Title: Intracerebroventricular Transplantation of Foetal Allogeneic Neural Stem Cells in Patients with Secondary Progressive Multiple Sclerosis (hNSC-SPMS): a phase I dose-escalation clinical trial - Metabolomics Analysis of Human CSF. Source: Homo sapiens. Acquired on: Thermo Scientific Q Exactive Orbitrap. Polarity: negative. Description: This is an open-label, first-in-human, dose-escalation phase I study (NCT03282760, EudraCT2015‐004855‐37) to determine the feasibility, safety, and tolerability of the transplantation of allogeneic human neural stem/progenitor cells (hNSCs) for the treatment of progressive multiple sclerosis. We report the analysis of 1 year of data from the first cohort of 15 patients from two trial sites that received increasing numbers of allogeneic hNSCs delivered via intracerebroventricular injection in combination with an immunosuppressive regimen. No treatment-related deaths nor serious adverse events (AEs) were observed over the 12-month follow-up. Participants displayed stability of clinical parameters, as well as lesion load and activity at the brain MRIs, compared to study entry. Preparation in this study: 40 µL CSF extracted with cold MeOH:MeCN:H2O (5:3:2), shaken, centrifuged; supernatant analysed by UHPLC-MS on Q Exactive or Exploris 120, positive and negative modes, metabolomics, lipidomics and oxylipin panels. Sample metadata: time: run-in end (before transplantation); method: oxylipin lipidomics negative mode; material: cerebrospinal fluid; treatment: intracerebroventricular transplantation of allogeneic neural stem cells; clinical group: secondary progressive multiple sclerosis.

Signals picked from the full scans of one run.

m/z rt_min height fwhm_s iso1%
586.6837 0.64 5.4e5 3 -
534.7160 0.64 5.0e5 3 -
658.6656 0.64 4.8e5 2 -
596.7127 0.64 4.8e5 2 -
706.5958 0.64 4.6e5 3 -
203.0041 0.64 4.4e5 3 -
416.8018 0.64 4.2e5 2 -
270.9923 0.64 4.0e5 2 -
340.9165 0.64 3.4e5 2 -
278.8297 0.64 1.3e7 7 1
276.8326 0.64 1.0e7 7 1
218.8736 0.64 3.6e6 4 -
462.7347 0.64 2.6e6 3 -
580.6489 0.64 2.1e6 3 -
520.6931 0.64 2.0e6 3 -
464.7315 0.64 2.0e6 3 -
148.9487 0.64 2.0e6 4 13
522.6902 0.64 1.9e6 3 -
578.6519 0.64 1.8e6 3 -
582.6460 0.64 1.4e6 3 -
344.8202 0.64 1.4e6 3 -
160.9144 0.64 1.4e6 4 -
460.7376 0.64 1.3e6 3 -
524.6872 0.64 1.1e6 4 -
638.6077 0.64 1.0e6 3 -
162.9115 0.64 9.0e5 5 -
518.6959 0.64 9.0e5 3 -
640.6048 0.64 8.3e5 3 -
402.7788 0.64 8.1e5 3 -
406.7729 0.64 7.8e5 3 -
466.7285 0.64 7.7e5 3 -
330.8878 0.64 6.8e5 2 -
696.5667 0.64 6.2e5 4 23
332.8849 0.64 5.8e5 3 -
584.6430 0.64 5.7e5 3 -
201.0377 0.64 5.6e5 2 -
650.6334 0.64 4.7e5 3 -
156.9983 0.64 4.5e5 3 -
266.8643 0.64 3.6e5 4 -
336.7885 0.65 3.0e6 6 -
338.7854 0.65 2.0e6 6 -
282.8239 0.65 1.3e6 7 -
636.6109 0.65 7.5e5 3 -
576.6546 0.65 6.9e5 3 -
694.5704 0.65 3.5e5 7 -
570.6200 0.65 3.3e6 6 -
510.6642 0.65 3.1e6 6 -
514.6583 0.65 2.0e6 6 -
394.7469 0.65 2.0e6 6 -
334.7915 0.65 1.6e6 7 -
398.7410 0.65 6.6e5 6 -
576.6114 0.65 3.9e5 7 -
744.4987 0.65 3.3e5 6 -
512.6612 0.66 3.2e6 6 -
456.6999 0.66 1.9e6 6 -
450.7087 0.66 1.8e6 6 -
574.6142 0.66 1.2e6 6 -
340.7824 0.66 6.9e5 6 -
124.9902 0.66 4.1e5 11 -
454.7028 0.66 3.6e6 6 -
572.6171 0.66 2.4e6 6 -
396.7440 0.66 1.6e6 6 -
628.5789 0.66 1.5e6 6 -
630.5758 0.66 1.4e6 6 -
203.0200 0.66 1.0e6 8 -
626.5818 0.66 9.1e5 6 22
688.5346 0.66 8.8e5 6 -
516.6553 0.66 8.7e5 6 -
573.1089 0.66 5.7e5 8 49
690.5313 0.66 5.3e5 6 -
684.5420 0.66 4.9e5 6 -
436.8521 0.66 3.9e5 7 -
452.7057 0.67 3.8e6 6 -
568.6230 0.67 2.7e6 6 -
508.6670 0.67 1.2e6 6 -
686.5380 0.67 9.3e5 6 -
566.6257 0.67 8.7e5 6 -
653.5426 0.67 4.3e5 5 -
623.5646 0.67 4.1e5 4 -
586.5937 0.67 3.9e5 6 -
494.8109 0.67 3.7e5 6 -
654.5409 0.67 3.6e5 5 -
218.0327 0.67 9.6e5 7 -
632.5725 0.67 6.5e5 6 -
746.4942 0.67 4.6e5 6 -
624.5628 0.67 4.1e5 4 -
528.6344 0.67 3.5e5 5 -
552.7692 0.67 3.4e5 5 -
210.8418 0.68 1.1e7 6 -
212.8389 0.68 5.5e6 6 -
154.8796 0.68 3.6e6 5 -
138.9198 0.68 3.2e6 5 13
392.7502 0.68 1.0e6 6 -
508.6239 0.68 9.2e5 4 -
142.9141 0.68 6.3e5 5 -
516.6095 0.68 6.2e5 4 -
205.0169 0.68 3.9e5 8 -
400.6924 0.68 3.8e5 5 -
468.6785 0.68 3.6e5 5 -
344.7306 0.68 3.4e5 4 -
272.7951 0.68 1.1e7 5 -
152.8826 0.68 1.1e7 5 -
208.8447 0.68 9.0e6 6 -
328.7567 0.68 8.5e6 5 -
444.6739 0.68 7.9e6 4 -
500.6357 0.68 6.0e6 5 3
446.6710 0.68 5.1e6 4 -
330.7538 0.68 3.9e6 5 -
440.6798 0.68 2.8e6 5 -
497.0930 0.68 2.0e6 11 43
448.6681 0.68 1.9e6 5 -
382.7213 0.68 1.9e6 5 -
132.8852 0.68 1.5e6 4 10
284.7749 0.68 1.2e6 5 -
571.1116 0.68 9.1e5 8 47
574.5682 0.68 8.6e5 4 -
282.7779 0.68 7.1e5 4 -
458.6511 0.68 6.6e5 4 -
458.6970 0.68 6.3e5 6 -
589.5708 0.68 6.3e5 4 -
591.5678 0.68 6.0e5 4 -
788.4323 0.68 4.7e5 4 -
740.4555 0.68 4.3e5 6 -
156.8767 0.68 4.2e5 5 -
240.9816 0.68 4.1e5 4 -
592.5660 0.68 4.0e5 4 -
625.5616 0.68 3.9e5 5 55
636.5213 0.68 3.8e5 4 -
652.5449 0.68 3.7e5 5 -
646.5293 0.68 3.6e5 4 -
268.8010 0.69 5.0e7 5 -
270.7980 0.69 3.2e7 5 -
266.8039 0.69 3.1e7 5 -
217.0294 0.69 1.4e7 7 -
150.8855 0.69 1.1e7 5 -
326.7596 0.69 1.1e7 5 -
560.5912 0.69 8.9e6 5 2
502.6326 0.69 8.2e6 5 3
442.6769 0.69 7.0e6 5 -
558.5941 0.69 6.1e6 5 3
324.7626 0.69 5.6e6 5 -
794.4233 0.69 4.9e6 5 9
384.7183 0.69 4.7e6 4 -
386.7153 0.69 4.4e6 4 -
564.5853 0.69 4.1e6 5 -
792.4263 0.69 3.4e6 5 12
618.5500 0.69 3.1e6 5 24
506.6265 0.69 2.8e6 4 -
388.7124 0.69 2.5e6 4 -
678.5058 0.69 2.3e6 5 -
498.6385 0.69 2.1e6 4 -
556.5971 0.69 2.1e6 4 -
676.5087 0.69 2.0e6 4 24
798.4168 0.69 2.0e6 5 -
274.7922 0.69 1.9e6 5 -
622.5440 0.69 1.8e6 5 -
616.5530 0.69 1.8e6 4 33
790.4293 0.69 1.7e6 5 8
680.5024 0.69 1.6e6 5 9
566.5824 0.69 1.6e6 5 -
736.4644 0.69 1.2e6 4 37
576.5653 0.69 1.2e6 4 -
674.5118 0.69 1.1e6 5 22
578.5623 0.69 1.1e6 4 -
734.4677 0.69 9.1e5 6 44
460.6480 0.69 8.8e5 4 -
332.7508 0.69 8.8e5 4 -
648.5271 0.69 7.4e5 4 -
649.5266 0.69 7.2e5 4 -
590.5689 0.69 7.1e5 4 -
647.5296 0.69 7.0e5 4 -
520.6036 0.69 6.9e5 4 -
580.5595 0.69 6.4e5 4 -
450.6653 0.69 5.3e5 4 -
462.6452 0.69 5.3e5 4 -
568.5797 0.69 4.7e5 4 -
614.5560 0.69 4.4e5 5 -
342.7335 0.69 4.3e5 4 -
732.4706 0.69 4.1e5 5 49
645.1308 0.69 4.0e5 8 -
470.6758 0.69 3.6e5 5 -
764.4444 0.69 3.6e5 4 -
110.9247 0.69 3.6e5 5 -
526.6372 0.69 3.4e5 5 -
684.4947 0.69 3.3e5 4 -
215.0323 0.69 4.4e7 8 -
128.8909 0.69 3.3e6 4 13
286.7721 0.69 8.1e5 5 -
624.5407 0.69 7.5e5 4 16
390.7095 0.69 7.5e5 5 -
518.6064 0.69 7.4e5 4 -
650.5243 0.69 5.7e5 4 67
192.9753 0.69 5.5e5 5 -
238.9844 0.69 4.9e5 4 -
262.9004 0.69 4.7e5 6 -
707.4853 0.69 4.1e5 4 -
765.4440 0.69 4.0e5 4 -
634.5246 0.69 3.7e5 4 -
144.9662 0.69 3.5e5 4 -
402.6891 0.69 3.4e5 4 -
146.9819 0.70 5.6e6 6 3
167.0201 0.70 1.7e6 8 -
182.9463 0.70 1.4e6 4 15
175.0239 0.70 1.3e6 4 -
146.9694 0.70 1.3e6 4 12
320.8589 0.70 1.2e6 6 -
204.9410 0.70 5.2e5 6 -
378.8176 0.70 4.7e5 5 -
133.0131 0.70 4.4e5 17 -
766.4415 0.70 4.3e5 4 -
498.7289 0.70 3.9e5 5 -
192.9878 0.70 3.8e5 5 -
694.4798 0.70 3.3e5 4 -
322.8560 0.70 1.4e6 6 -
199.0373 0.70 7.9e5 6 -
324.8530 0.70 7.4e5 6 -
380.8146 0.70 7.2e5 5 -
174.0399 0.70 5.7e5 3 -
226.9961 0.70 5.5e5 8 -
264.8975 0.70 4.9e5 6 -
128.0341 0.70 4.7e5 6 -
382.8117 0.70 4.3e5 5 -
556.6875 0.70 4.0e5 5 -
588.5720 0.70 3.9e5 5 -
496.7317 0.70 3.9e5 5 -
206.9382 0.70 3.9e5 6 -
679.5037 0.70 3.8e5 4 -
767.4391 0.70 3.6e5 4 -
438.7732 0.70 3.5e5 5 -
216.0356 0.71 3.0e6 7 -
201.0379 0.71 7.5e5 2 -
160.9977 0.71 5.4e5 5 -
189.0397 0.71 4.3e5 3 -
269.0879 0.72 2.2e6 3 11
135.0287 0.72 1.1e6 9 -
103.0387 0.72 7.5e5 4 -
197.0216 0.72 4.3e5 7 -
119.0337 0.72 4.8e5 8 -
143.0338 0.72 4.2e5 4 -
117.0544 0.73 3.3e6 3 5
179.0553 0.73 2.9e6 4 7
225.0612 0.73 1.1e6 3 -
113.0231 0.73 7.6e5 3 -
175.0135 0.73 7.1e5 2 -
296.8903 0.73 5.7e5 2 -
101.0230 0.73 5.5e5 4 -
588.6808 0.73 5.3e5 2 -
112.9843 0.73 4.8e5 3 -
298.8874 0.73 3.6e5 2 -
181.0710 0.73 3.5e5 3 -
145.0608 0.73 2.4e6 10 -
161.0446 0.73 1.2e6 6 8
127.0501 0.74 3.4e5 10 -
151.0251 0.75 3.5e5 8 -
303.9211 0.76 9.0e5 2 -
305.9181 0.76 5.8e5 2 -
339.8976 0.76 3.7e5 1 -
257.8192 0.76 3.7e5 1 -
341.8946 0.76 3.3e5 2 -
153.8676 0.78 1.8e6 2 -
155.8646 0.78 1.1e6 2 -
134.8935 0.79 2.2e6 3 -
165.8364 0.79 8.8e5 6 -
136.8905 0.79 7.0e5 3 -
146.8657 0.79 5.3e5 6 -
164.8384 0.79 4.3e5 6 -
172.8416 0.79 1.2e6 3 -
174.8387 0.79 1.2e6 3 -
144.8686 0.79 6.2e5 5 -
197.8073 0.80 4.6e7 4 2
195.8104 0.80 3.8e7 4 2
160.8411 0.80 5.2e6 5 3
201.8014 0.80 4.9e6 4 2
193.8150 0.80 2.3e6 4 -
116.9272 0.80 1.7e6 6 -
164.8353 0.80 1.5e6 5 -
176.8358 0.80 3.8e5 3 -
158.8457 0.80 3.4e5 5 -
315.8846 0.80 3.4e5 5 -
279.9080 0.81 7.4e5 5 -
205.8391 0.83 6.1e5 4 -
177.8440 0.83 5.8e5 5 -
179.8411 0.83 5.3e5 5 -
125.8720 0.83 1.4e6 6 2
207.8363 0.83 5.7e5 4 -
201.0378 0.88 3.0e6 2 7
231.9677 0.88 1.2e6 2 -
191.0194 0.88 7.7e5 10 7
117.0182 0.88 7.2e5 2 -
174.0402 0.88 7.0e5 2 7
203.0824 0.88 6.9e5 2 13
128.0343 0.88 6.8e5 2 -
164.0711 0.88 6.7e5 2 8
213.8891 0.88 5.5e5 2 -
215.8864 0.88 4.6e5 4 -
151.0254 0.88 4.1e5 2 -
178.9199 0.88 3.5e5 4 -
103.0389 0.88 2.0e6 3 5
146.9822 0.88 2.0e6 3 3
215.0537 0.88 8.7e5 2 6
179.0567 0.88 3.7e5 2 -
157.0111 0.89 5.3e5 8 -
160.9980 0.89 3.5e5 4 -
115.0390 0.91 8.3e5 4 5
106.0398 0.93 1.3e6 65 -
150.0553 0.93 9.1e5 4 8
109.0395 0.94 5.4e5 68 6
117.0546 0.94 1.7e6 6 5
289.9372 1.04 4.3e5 68 -
117.0546 1.09 5.2e6 4 6
185.0426 1.09 4.7e5 4 7
175.0137 1.09 4.2e5 4 -
129.0547 1.22 1.4e6 11 6
113.0708 1.44 3.4e5 138 6
178.0980 1.84 4.9e5 64 -
120.0556 1.84 3.4e5 69 -
116.9274 1.93 2.4e6 149 -
384.0008 2.16 2.3e6 3 26
409.9797 2.16 7.0e5 4 19
264.9660 2.16 3.9e5 4 -
309.9637 2.18 7.2e5 6 -
246.9506 2.18 5.7e5 3 -
223.0281 2.25 2.0e7 3 -
224.0273 2.25 2.7e6 3 9
225.0250 2.25 2.0e6 3 2
241.0389 2.25 1.3e6 3 -
225.0074 2.25 1.2e6 3 -
182.9879 2.26 6.2e6 3 3
112.9843 2.26 3.6e6 3 2
261.0985 2.32 8.2e6 3 8
307.1042 2.32 1.2e6 3 10
262.0988 2.32 6.4e5 3 17
299.0267 2.34 4.4e5 3 -
407.2079 2.37 3.8e5 2 24
421.1872 2.40 1.7e6 5 25
223.0280 2.42 2.4e7 3 -
224.0273 2.42 3.2e6 3 10
225.0250 2.42 2.5e6 3 2
225.0074 2.42 1.5e6 3 -
241.0388 2.42 1.4e6 3 2
535.9969 2.42 3.9e5 2 36
299.0266 2.43 7.0e5 3 -
228.1604 2.50 3.5e5 2 14
299.0267 2.53 5.1e5 3 -
419.2079 2.61 2.7e6 2 25
343.1917 2.61 4.8e5 2 22
409.1791 2.61 3.8e5 2 25
241.0389 2.65 1.5e6 2 -
150.9879 2.65 5.2e5 2 -
242.1761 2.81 3.5e6 2 14
299.0267 2.85 8.0e5 3 -
221.0818 2.99 3.4e5 7 14
301.0060 3.03 4.1e5 3 -
213.1493 3.04 4.2e5 8 14
297.0474 3.11 2.8e6 2 -
298.0467 3.11 5.3e5 2 -
299.0441 3.11 3.8e5 2 11
373.0455 3.26 4.0e5 4 25
297.0473 3.28 1.6e7 2 22
315.0581 3.28 1.0e6 2 -
351.0346 3.28 6.4e5 2 22
291.0162 3.28 4.9e5 2 -
317.0370 3.28 1.2e7 2 21
363.0428 3.28 3.6e6 2 22
353.0140 3.28 1.3e6 2 23
226.9866 3.28 6.1e5 2 -
244.9974 3.28 4.3e5 2 -
407.0688 3.28 3.8e5 2 26
100.9322 3.38 3.8e5 38 -
532.0379 3.39 2.7e6 4 41
483.9982 3.39 6.9e5 5 32
338.9844 3.39 5.3e5 6 32
329.0297 3.39 4.4e5 6 25
238.6775 3.39 4.0e5 4 -
355.0286 3.39 3.8e5 5 -
223.0279 3.39 6.4e8 3 -
239.0593 3.39 3.2e8 3 -
224.0278 3.39 9.3e7 3 8
225.0249 3.39 6.8e7 3 2
240.0587 3.39 4.3e7 3 9
241.0563 3.39 3.4e7 3 3
149.0082 3.39 2.4e6 4 4
285.0649 3.39 1.0e6 3 -
373.0452 3.39 4.3e5 3 21
297.0470 3.40 1.3e7 2 -
298.0463 3.40 2.4e6 2 12
299.0437 3.40 1.6e6 3 14
283.0857 3.40 8.4e5 3 -
315.0579 3.40 6.1e5 3 -
242.0382 3.40 3.9e5 3 -
341.9827 3.41 5.7e5 5 -
299.0266 3.41 4.5e5 3 -
174.9554 3.41 1.1e6 108 -
508.1224 3.41 6.0e5 198 -
463.1134 3.41 5.8e5 211 -
275.0365 3.41 4.3e5 4 -
223.3758 3.42 2.1e6 2 15
116.9273 3.42 1.6e6 42 -
222.6783 3.42 1.6e6 2 -
239.4450 3.42 9.9e5 2 15
